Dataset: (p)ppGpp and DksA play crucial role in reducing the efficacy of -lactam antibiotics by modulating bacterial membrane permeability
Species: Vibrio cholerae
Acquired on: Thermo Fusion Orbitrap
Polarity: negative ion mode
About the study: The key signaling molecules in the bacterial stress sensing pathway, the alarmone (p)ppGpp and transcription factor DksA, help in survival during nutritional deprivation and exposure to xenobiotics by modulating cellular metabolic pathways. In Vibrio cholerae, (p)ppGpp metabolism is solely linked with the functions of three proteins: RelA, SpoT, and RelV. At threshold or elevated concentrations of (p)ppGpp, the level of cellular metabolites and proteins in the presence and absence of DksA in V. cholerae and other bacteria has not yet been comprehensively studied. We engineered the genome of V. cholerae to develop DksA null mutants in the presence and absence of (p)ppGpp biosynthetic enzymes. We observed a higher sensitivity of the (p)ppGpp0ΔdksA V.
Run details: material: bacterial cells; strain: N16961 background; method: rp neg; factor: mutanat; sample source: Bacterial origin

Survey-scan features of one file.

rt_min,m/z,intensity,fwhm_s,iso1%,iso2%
8.94,391.897,1.9e4,137,-,-
8.94,94.995,1.9e4,69,-,-
8.94,510.882,1.7e4,85,-,-
8.94,229.009,1.5e4,14,-,-
8.94,297.017,1.3e4,57,-,-
8.94,527.872,1.3e4,67,-,-
8.94,228.903,1.1e4,83,-,-
8.94,383.051,1.1e4,34,-,-
8.97,362.941,3.2e4,149,-,-
8.97,254.986,1.8e4,37,-,-
8.97,220.984,1.6e4,59,-,-
8.97,349.029,1.4e4,53,-,-
8.97,389.025,1.3e4,25,-,-
8.97,275.012,9.9e3,7,-,-
8.97,113.926,8.4e3,73,-,-
8.97,141.056,7.8e3,20,-,-
9.00,315.007,2.7e4,59,-,-
9.00,343.019,2.5e4,34,-,-
9.00,417.156,1.9e4,18,-,-
9.00,270.981,1.8e4,34,-,-
9.00,312.992,1.4e4,9,-,-
9.00,364.878,9.2e3,69,-,-
9.00,444.891,8.8e3,25,-,-
9.00,266.986,8.5e3,21,-,-
9.03,344.996,3.2e4,30,-,-
9.03,274.992,3.0e4,32,-,-
9.03,442.894,2.8e4,71,-,-
9.03,367.020,2.7e4,59,-,-
9.03,286.992,2.7e4,37,-,-
9.03,447.027,2.6e4,53,-,-
9.03,588.898,1.9e4,130,-,-
9.03,281.143,1.8e4,11,-,-
9.03,582.881,1.7e4,133,-,-
9.03,359.993,1.4e4,11,-,-
9.03,436.877,1.3e4,92,-,-
9.03,461.007,1.3e4,32,-,-
9.03,413.026,1.2e4,69,-,-
9.06,221.082,2.4e4,7,-,-
9.06,240.929,2.2e4,141,-,-
9.06,255.006,1.9e4,46,-,-
9.06,427.021,1.8e4,43,-,-
9.06,236.979,1.3e4,9,-,-
9.06,328.904,1.3e4,99,-,-
9.06,445.032,1.2e4,48,-,-
9.06,148.950,1.1e4,167,-,-
9.06,207.005,9.5e3,7,-,-
9.09,312.989,3.3e4,9,-,-
9.09,287.012,3.2e4,37,-,-
9.09,295.002,2.0e4,34,-,-
9.09,299.012,1.9e4,45,-,-
9.09,429.037,1.7e4,37,-,-
9.09,321.014,1.6e4,34,-,-
9.09,360.993,1.4e4,43,-,-
9.09,551.016,1.3e4,28,-,-
9.09,334.977,1.1e4,53,-,-
9.09,417.037,1.1e4,12,-,-
9.12,389.006,3.4e4,69,-,-
9.12,272.997,3.3e4,48,-,-
9.12,162.982,3.1e4,9,-,-
9.12,335.014,3.0e4,68,-,-
9.12,415.021,2.5e4,53,-,-
9.12,319.019,2.4e4,36,-,-
9.12,404.981,2.3e4,39,-,-
9.12,401.042,2.2e4,44,-,-
9.12,398.990,2.1e4,45,-,-
9.12,347.014,1.9e4,57,-,-
9.12,214.994,1.9e4,14,-,-
9.12,293.003,1.7e4,46,-,-
9.12,92.928,1.6e4,55,-,-
9.12,577.032,1.5e4,53,-,-
9.12,327.008,1.4e4,11,-,-
9.12,465.054,1.3e4,32,-,-
9.12,360.974,9.5e3,12,-,-
9.15,436.987,3.1e4,45,-,-
9.15,258.981,3.0e4,30,-,-
9.15,365.004,2.9e4,61,-,-
9.15,307.019,2.9e4,28,-,-
9.15,342.984,2.2e4,32,-,-
9.15,99.926,1.7e4,76,-,-
9.18,339.005,2.5e4,36,-,-
9.18,313.009,1.6e4,32,-,-
9.18,385.031,1.6e4,44,-,-
9.18,301.008,1.3e4,41,-,-
9.18,413.042,1.2e4,34,-,-
9.18,583.022,1.1e4,27,-,-
9.18,376.904,9.6e3,82,-,-
9.21,417.017,3.6e4,59,-,-
9.21,406.996,3.5e4,53,-,-
9.21,463.161,3.2e4,18,-,-
9.21,400.985,3.1e4,45,-,-
9.21,483.045,2.5e4,43,-,-
9.21,399.026,2.3e4,48,-,-
9.21,433.048,2.3e4,37,-,-
9.21,349.009,1.8e4,37,-,-
9.21,318.998,1.7e4,41,-,-
9.21,484.988,1.3e4,25,-,-
9.21,461.043,1.3e4,27,-,-
9.21,415.058,1.2e4,20,-,-
9.24,515.015,3.5e4,59,-,-
9.24,296.978,3.0e4,14,-,-
9.24,520.910,2.9e4,141,-,-
9.24,479.034,1.8e4,53,-,-
9.24,448.986,1.8e4,73,-,-
9.24,372.974,1.7e4,28,-,-
9.24,595.022,1.7e4,75,-,-
9.24,511.040,1.6e4,30,-,-
9.24,477.038,1.1e4,50,-,-
9.27,317.003,3.2e4,52,-,-
9.27,393.016,2.7e4,43,-,-
9.27,310.993,2.3e4,27,-,-
9.27,403.021,2.0e4,66,-,-
9.27,292.983,1.7e4,23,-,-
9.27,379.020,1.6e4,45,-,-
9.27,178.994,1.5e4,11,-,-
9.30,439.001,3.0e4,62,-,-
9.30,397.010,2.9e4,45,-,-
9.30,453.018,2.8e4,29,-,-
9.30,325.148,2.5e4,7,-,-
9.30,431.032,2.4e4,46,-,-
9.30,463.002,2.3e4,68,-,-
9.30,561.036,2.1e4,52,-,-
9.30,424.986,2.1e4,50,-,-
9.30,409.010,1.9e4,46,-,-
9.30,304.983,1.5e4,11,-,-
9.30,454.978,1.5e4,25,-,-
9.30,543.046,1.5e4,34,-,-
9.30,799.454,1.4e4,43,-,-
9.30,449.043,1.1e4,11,-,-
9.32,415.001,3.5e4,59,-,-
9.32,497.024,3.1e4,53,-,-
9.32,471.008,2.8e4,57,-,-
9.32,329.234,2.7e4,7,-,-
9.32,421.011,2.6e4,64,-,-
9.32,529.030,2.5e4,55,-,-
9.32,377.004,2.5e4,45,-,-
9.32,443.013,2.5e4,46,-,-
9.32,480.992,2.1e4,78,-,-
9.32,345.015,1.9e4,23,-,-
9.32,461.023,1.9e4,48,-,-
9.32,366.984,1.8e4,60,-,-
9.32,330.983,1.5e4,39,-,-
9.32,463.038,1.5e4,48,-,-
9.32,416.981,1.4e4,36,-,-
9.32,339.025,1.4e4,30,-,-
9.32,101.934,1.3e4,55,-,-
9.32,559.041,1.1e4,37,-,-
9.32,609.038,1.1e4,12,-,-
9.35,420.992,3.5e4,52,-,-
9.35,375.006,3.5e4,32,-,-
9.35,547.021,3.3e4,52,-,-
9.35,399.006,3.2e4,43,-,-
9.35,374.907,3.1e4,89,-,-
9.35,533.042,3.1e4,45,-,-
9.35,321.211,3.1e4,29,-,-
9.35,290.987,2.8e4,52,-,-
9.35,381.015,2.4e4,34,-,-
9.35,486.984,2.3e4,50,-,-
9.35,445.011,2.2e4,66,-,-
9.35,515.051,1.9e4,43,-,-
9.35,369.015,1.8e4,29,-,-
9.35,457.029,1.7e4,36,-,-
9.35,541.030,1.6e4,41,-,-
9.35,280.985,1.6e4,14,-,-
9.35,391.020,1.6e4,29,-,-
9.35,435.027,1.5e4,48,-,-
9.35,411.026,1.5e4,34,-,-
9.35,459.027,1.3e4,48,-,-
9.35,601.013,1.1e4,16,-,-
9.35,873.491,1.0e4,11,-,-
9.38,394.994,3.2e4,48,-,-
9.38,356.996,3.0e4,30,-,-
9.38,366.999,2.9e4,37,-,-
9.38,392.981,2.6e4,32,-,-
9.38,357.015,2.6e4,36,-,-
9.38,429.017,2.5e4,50,-,-
9.38,481.029,2.4e4,57,-,-
9.38,363.006,2.3e4,32,-,-
9.38,425.023,2.1e4,39,-,-
9.38,389.022,1.5e4,12,-,-
9.38,336.989,1.3e4,18,-,-
9.38,368.999,1.2e4,9,-,-
9.38,491.034,1.1e4,16,-,-
9.41,362.988,2.4e4,45,-,-
9.41,170.944,1.6e4,103,-,-
9.44,344.979,2.3e4,7,-,-
9.47,364.985,2.4e4,21,-,-
9.50,380.996,3.1e4,21,-,-
9.50,330.999,2.2e4,21,-,-
9.50,480.310,1.8e4,16,-,-
9.50,407.014,1.7e4,57,-,-
9.50,467.033,1.7e4,48,-,-
9.53,508.986,3.6e4,45,-,-
9.53,565.011,3.3e4,55,-,-
9.53,565.048,2.9e4,45,-,-
9.53,503.015,2.9e4,57,-,-
9.53,387.006,2.6e4,45,-,-
9.53,401.022,2.5e4,30,-,-
9.53,547.057,1.9e4,39,-,-
9.53,406.976,1.7e4,43,-,-
9.56,432.992,3.6e4,50,-,-
